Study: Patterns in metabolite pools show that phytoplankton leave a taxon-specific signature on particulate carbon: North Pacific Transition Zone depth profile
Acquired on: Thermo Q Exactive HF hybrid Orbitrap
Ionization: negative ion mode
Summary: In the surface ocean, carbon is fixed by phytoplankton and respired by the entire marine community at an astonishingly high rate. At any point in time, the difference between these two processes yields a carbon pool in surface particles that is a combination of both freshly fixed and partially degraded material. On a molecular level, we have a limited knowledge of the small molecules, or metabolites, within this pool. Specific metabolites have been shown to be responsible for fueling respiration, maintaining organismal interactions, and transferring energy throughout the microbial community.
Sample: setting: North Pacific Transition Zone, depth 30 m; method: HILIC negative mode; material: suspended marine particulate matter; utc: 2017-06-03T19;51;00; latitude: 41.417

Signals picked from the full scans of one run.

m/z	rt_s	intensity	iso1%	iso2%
197.808	779	1.1e5	-	-
91.039	779	7.1e4	-	-
558.066	779	1.3e5	-	-
227.564	779	1.3e5	-	-
88.003	779	1.1e5	-	-
108.937	779	1.0e5	-	-
143.034	779	1.0e5	-	-
249.970	779	9.5e4	-	-
60.975	780	1.4e5	-	-
260.137	780	1.3e5	-	-
138.019	780	1.1e5	-	-
144.975	780	8.3e4	-	-
157.015	782	9.4e4	-	-
60.870	783	4.7e5	-	-
124.006	783	1.1e5	-	-
306.050	784	2.6e5	-	-
169.833	786	4.7e5	-	-
167.836	786	3.7e5	-	-
216.830	786	1.5e5	-	-
171.831	787	2.5e5	-	-
74.961	787	1.4e5	-	-
61.027	789	2.7e5	-	-
226.054	789	9.5e4	-	-
61.018	790	2.8e5	-	-
230.126	790	1.3e5	-	-
213.073	790	1.1e5	-	-
101.060	791	2.2e5	-	-
213.784	791	1.2e5	-	-
274.105	791	1.1e5	-	-
86.024	791	1.0e5	-	-
158.008	791	9.7e4	-	-
92.927	792	1.5e5	-	-
156.942	792	1.2e5	-	-
244.059	792	1.0e5	-	-
151.039	792	8.4e4	-	-
202.120	793	1.4e5	-	-
60.974	793	1.4e5	-	-
168.050	793	1.0e5	-	-
171.006	794	4.8e5	-	-
101.035	794	1.5e5	-	-
350.868	794	1.4e5	-	-
91.039	794	1.3e5	-	-
275.125	794	1.6e5	-	-
83.024	795	6.2e5	-	-
109.040	795	6.1e5	-	-
132.056	795	4.7e5	-	-
421.076	795	4.4e5	-	-
91.029	795	3.6e5	-	-
131.035	795	2.2e5	-	-
207.051	795	2.1e5	-	-
258.039	795	1.8e5	-	-
120.056	795	1.8e5	-	-
61.009	795	1.8e5	-	-
95.024	795	1.6e5	-	-
60.870	796	6.0e5	-	-
73.028	796	4.4e5	-	-
61.027	797	2.9e5	-	-
100.970	797	1.5e5	-	-
77.054	798	3.7e5	-	-
102.027	798	1.5e5	-	-
99.008	798	1.5e5	-	-
120.037	798	1.3e5	-	-
179.056	799	3.5e5	-	-
87.008	799	2.2e5	-	-
227.562	799	1.8e5	-	-
129.018	799	1.3e5	-	-
193.035	799	1.3e5	-	-
606.076	800	4.4e5	-	-
170.996	800	1.3e5	-	-
161.045	800	1.1e5	-	-
215.033	801	3.1e5	-	-
217.030	801	1.2e5	-	-
157.015	801	1.1e5	-	-
180.813	801	9.4e4	-	-
61.003	802	2.8e5	-	-
199.170	805	1.4e5	-	-
333.060	806	4.2e5	-	-
101.023	807	4.5e5	-	-
121.051	807	1.7e5	-	-
221.801	807	2.2e5	-	-
248.054	808	1.3e5	-	-
143.034	808	8.8e4	-	-
86.024	809	1.6e5	-	-
118.040	809	1.3e5	-	-
123.055	809	1.1e5	-	-
78.958	809	1.1e5	-	-
101.023	810	5.9e5	-	-
85.028	810	1.4e5	-	-
276.989	810	9.9e4	-	-
255.233	811	3.8e5	-	-
205.035	811	2.8e5	-	-
221.060	811	2.3e5	-	-
61.036	811	2.3e5	-	-
167.997	812	3.4e5	-	-
213.073	813	1.0e5	-	-
61.002	814	3.9e5	-	-
237.125	814	1.1e5	-	-
157.015	814	1.0e5	-	-
61.009	816	1.7e5	-	-
61.006	817	1.3e5	-	-
74.961	818	1.6e5	-	-
167.057	818	1.2e5	-	-
92.927	818	1.1e5	-	-
206.047	818	8.7e4	-	-
248.054	818	9.4e4	-	-
302.035	819	9.0e4	-	-
102.055	821	9.6e4	-	-
143.070	821	8.8e4	-	-
243.018	822	2.3e5	-	-
123.055	823	1.1e5	-	-
116.906	824	1.3e5	-	-
98.024	824	1.1e5	-	-
415.137	824	8.2e4	-	-
224.013	824	7.8e4	-	-
87.044	825	2.7e5	-	-
61.009	825	2.0e5	-	-
274.141	825	8.5e4	-	-
223.798	826	2.7e5	-	-
60.974	826	1.8e5	-	-
61.027	827	3.2e5	-	-
225.796	827	1.6e5	-	-
237.125	828	1.2e5	-	-
138.019	830	1.3e5	-	-
60.957	830	2.9e5	-	-
322.045	830	1.3e5	-	-
88.003	831	1.1e5	-	-
262.908	831	9.9e4	-	-
61.036	832	2.9e5	-	-
129.091	832	1.4e5	-	-
118.903	832	9.9e4	-	-
80.011	833	1.1e5	-	-
60.974	834	2.0e5	-	-
61.009	834	1.9e5	-	-
226.054	834	1.1e5	-	-
88.987	834	1.1e5	-	-
61.027	835	3.3e5	-	-
137.940	835	7.5e4	-	-
157.015	836	1.1e5	-	-
93.034	837	2.5e5	-	-
347.041	837	1.4e5	-	-
213.073	837	9.1e4	-	-
168.050	837	8.0e4	-	-
100.985	838	2.9e5	-	-
101.035	838	1.3e5	-	-
102.055	838	1.2e5	-	-
72.992	840	1.3e5	-	-
71.013	841	2.4e5	-	-
348.870	842	5.2e5	-	-
89.023	842	4.8e5	-	-
171.138	842	1.6e5	-	-
227.561	844	2.2e5	-	-
134.894	844	1.2e5	-	-
181.014	844	1.1e5	-	-
61.027	846	3.2e5	-	-
74.024	846	1.5e5	-	-
151.039	846	7.5e4	-	-
102.055	848	1.0e5	-	-
143.070	848	9.8e4	-	-
124.006	848	8.3e4	-	-
148.051	850	1.6e5	-	-
168.050	850	7.5e4	-	-
132.056	851	4.4e5	-	-
143.107	851	3.7e5	-	-
145.051	851	2.8e5	-	-
91.029	851	2.3e5	-	-
92.024	851	1.6e5	-	-
134.035	851	1.5e5	-	-
163.062	851	1.4e5	-	-
64.000	851	1.3e5	-	-
120.056	851	1.3e5	-	-
171.831	851	1.3e5	-	-
158.008	851	1.3e5	-	-
122.035	851	7.6e4	-	-
169.833	852	2.4e5	-	-
227.561	852	2.1e5	-	-
138.019	852	1.5e5	-	-
184.007	852	1.2e5	-	-
109.040	853	4.3e5	-	-
118.040	853	1.4e5	-	-
83.024	853	3.7e5	-	-
214.833	853	3.6e5	-	-
61.004	853	2.8e5	-	-
60.967	853	2.7e5	-	-
216.830	853	1.6e5	-	-
60.978	853	1.6e5	-	-
82.029	853	1.5e5	-	-
136.051	853	1.5e5	-	-
88.987	853	1.1e5	-	-
145.014	854	2.8e5	-	-
101.035	854	1.8e5	-	-
350.868	854	1.5e5	-	-
346.057	854	1.4e5	-	-
122.967	854	1.0e5	-	-
116.906	855	1.2e5	-	-
88.003	856	1.2e5	-	-
302.034	856	7.5e4	-	-
144.975	857	7.6e4	-	-
132.056	858	4.7e5	-	-
115.039	858	3.0e5	-	-
60.974	859	1.8e5	-	-
228.932	859	1.2e5	-	-
166.957	859	1.1e5	-	-
212.835	860	3.2e5	-	-
61.009	860	1.9e5	-	-
129.055	860	1.8e5	-	-
426.023	860	1.3e5	-	-
199.170	861	1.4e5	-	-
123.055	861	9.0e4	-	-
60.870	862	6.4e5	-	-
162.960	862	1.7e5	-	-
206.047	862	1.6e5	-	-
88.039	862	1.1e5	-	-
105.935	862	9.9e4	-	-
60.957	863	2.4e5	-	-
259.023	863	1.6e5	-	-
226.054	863	1.5e5	-	-
157.123	864	3.0e5	-	-
156.942	864	2.7e5	-	-
262.908	864	1.3e5	-	-
107.035	865	4.6e5	-	-
75.008	865	3.1e5	-	-
145.051	865	2.5e5	-	-
222.915	865	2.2e5	-	-
61.011	865	1.5e5	-	-
98.024	865	1.5e5	-	-
134.035	865	1.4e5	-	-
95.024	865	1.3e5	-	-
215.074	865	6.8e4	-	-
135.944	865	2.1e5	-	-
122.967	865	8.7e4	-	-
60.974	866	1.8e5	-	-
102.055	866	1.0e5	-	-
129.091	867	1.6e5	-	-
188.939	868	1.1e5	-	-
138.019	868	1.1e5	-	-
163.062	868	1.1e5	-	-
140.918	868	9.5e4	-	-
367.036	869	2.0e5	-	-
60.975	869	1.3e5	-	-
144.975	869	8.8e4	-	-
61.027	870	3.1e5	-	-
61.009	870	2.2e5	-	-
60.948	873	3.9e5	-	-
61.036	873	3.2e5	-	-
116.934	874	5.5e5	-	-
118.941	875	4.1e5	-	-
308.049	875	2.7e5	-	-
109.040	877	6.4e5	-	-
96.888	877	6.3e5	-	-
735.846	877	6.2e5	-	-
178.912	877	4.0e5	-	-
622.849	877	3.6e5	-	-
91.021	877	3.6e5	-	-
392.859	878	5.2e5	-	-
198.927	878	5.0e5	-	-
752.872	878	4.1e5	-	-
103.039	879	5.9e5	-	-
227.558	879	5.9e5	-	-
100.954	879	4.4e5	-	-
637.878	879	4.1e5	-	-
194.229	879	3.1e5	-	-
810.370	880	4.8e5	-	-
61.017	880	4.7e5	-	-
198.919	882	6.1e5	-	-
507.853	886	3.9e5	-	-
227.562	888	5.2e5	-	-
622.848	888	4.1e5	-	-
195.630	888	2.7e5	-	-
157.123	888	3.3e5	-	-
103.039	894	5.4e5	-	-
96.870	894	5.3e5	-	-
61.036	894	3.3e5	-	-
97.047	895	5.2e5	-	-
339.905	895	4.0e5	-	-
255.233	896	4.0e5	-	-
302.036	897	2.0e5	-	-
194.229	899	2.3e5	-	-
314.878	900	5.4e5	-	-
174.937	900	2.8e5	-	-
60.957	903	3.6e5	-	-
96.994	904	2.1e5	-	-
127.896	905	3.5e5	-	-
406.016	905	2.2e5	-	-
308.049	906	4.0e5	-	-
97.047	908	4.1e5	-	-
61.002	909	5.7e5	-	-
96.889	909	3.0e5	-	-
97.972	909	2.9e5	-	-
61.008	909	1.9e5	-	-
61.018	910	3.3e5	-	-
61.027	912	3.7e5	-	-
97.030	912	3.1e5	-	-
96.714	915	6.4e5	-	-
283.265	916	2.6e5	-	-
139.006	919	3.7e5	-	-
107.035	920	4.2e5	-	-
226.054	920	1.4e5	-	-
348.870	921	3.6e5	-	-
227.561	921	2.8e5	-	-
174.937	921	2.0e5	-	-
152.917	922	2.9e5	-	-
88.003	922	1.4e5	-	-
83.024	924	4.8e5	-	-
61.018	924	4.5e5	-	-
212.835	924	3.7e5	-	-
223.798	924	1.9e5	-	-
61.009	925	2.3e5	-	-
221.801	925	1.4e5	-	-
74.024	927	2.1e5	-	-
129.091	927	1.4e5	-	-
60.967	930	6.5e5	-	-
61.027	930	3.3e5	-	-
314.877	931	5.6e5	-	-
116.928	931	5.3e5	-	-
218.905	931	4.3e5	-	-
132.867	931	2.8e5	-	-
60.978	931	1.3e5	-	-
107.035	934	6.0e5	-	-
145.051	934	3.2e5	-	-
132.056	934	3.2e5	-	-
123.055	934	1.1e5	-	-
60.975	934	1.4e5	-	-
86.024	935	1.3e5	-	-
196.885	936	1.2e5	-	-
91.039	936	1.2e5	-	-
195.931	937	1.2e5	-	-
412.845	937	9.5e4	-	-
61.998	938	2.0e5	-	-
101.035	938	1.9e5	-	-
60.974	938	1.6e5	-	-
225.796	938	1.3e5	-	-
118.903	939	1.3e5	-	-
302.033	939	7.8e4	-	-
96.977	940	1.7e5	-	-
98.024	942	1.1e5	-	-
158.008	942	9.5e4	-	-
64.000	943	1.3e5	-	-
68.013	944	3.0e5	-	-
136.051	944	2.3e5	-	-
148.051	944	1.6e5	-	-
221.801	944	1.5e5	-	-
81.045	944	1.4e5	-	-
89.990	944	1.3e5	-	-
60.957	945	2.7e5	-	-
171.139	947	1.5e5	-	-
149.009	947	1.4e5	-	-
61.027	948	3.2e5	-	-
117.018	948	1.4e5	-	-
406.016	948	1.3e5	-	-
99.969	948	8.5e4	-	-
107.933	948	7.3e4	-	-
157.015	950	1.3e5	-	-
199.170	951	9.4e4	-	-
116.906	952	1.4e5	-	-
132.056	953	5.6e5	-	-
133.051	953	1.6e5	-	-
134.035	953	1.5e5	-	-
61.009	953	1.4e5	-	-
143.070	953	1.3e5	-	-
135.944	954	2.3e5	-	-
81.045	954	1.2e5	-	-
124.051	954	1.0e5	-	-
434.827	955	1.8e5	-	-
346.873	956	5.7e5	-	-
60.974	956	1.8e5	-	-
61.010	956	1.6e5	-	-
61.018	957	3.3e5	-	-
138.019	957	1.3e5	-	-
227.555	958	1.6e5	-	-
97.205	958	1.1e5	-	-
64.000	959	1.7e5	-	-
129.091	960	1.5e5	-	-
117.018	960	1.0e5	-	-
60.870	961	6.3e5	-	-
91.039	961	9.9e4	-	-
129.055	962	1.7e5	-	-
61.027	963	3.1e5	-	-
163.062	963	2.1e5	-	-
159.893	965	1.6e5	-	-
199.170	966	9.9e4	-	-
61.002	967	5.6e5	-	-
136.051	967	2.3e5	-	-
98.024	967	1.5e5	-	-
61.009	968	2.2e5	-	-
156.894	968	1.3e5	-	-
107.024	969	2.1e5	-	-
107.043	969	1.4e5	-	-
160.892	969	1.3e5	-	-
164.895	969	9.4e4	-	-
97.958	971	6.2e5	-	-
162.893	971	2.7e5	-	-
320.828	972	8.2e4	-	-
61.018	973	3.1e5	-	-
125.899	974	6.3e5	-	-
179.882	974	1.3e5	-	-
99.969	974	8.2e4	-	-
136.051	976	3.4e5	-	-
92.024	976	3.0e5	-	-
82.029	976	3.0e5	-	-
120.056	976	2.6e5	-	-
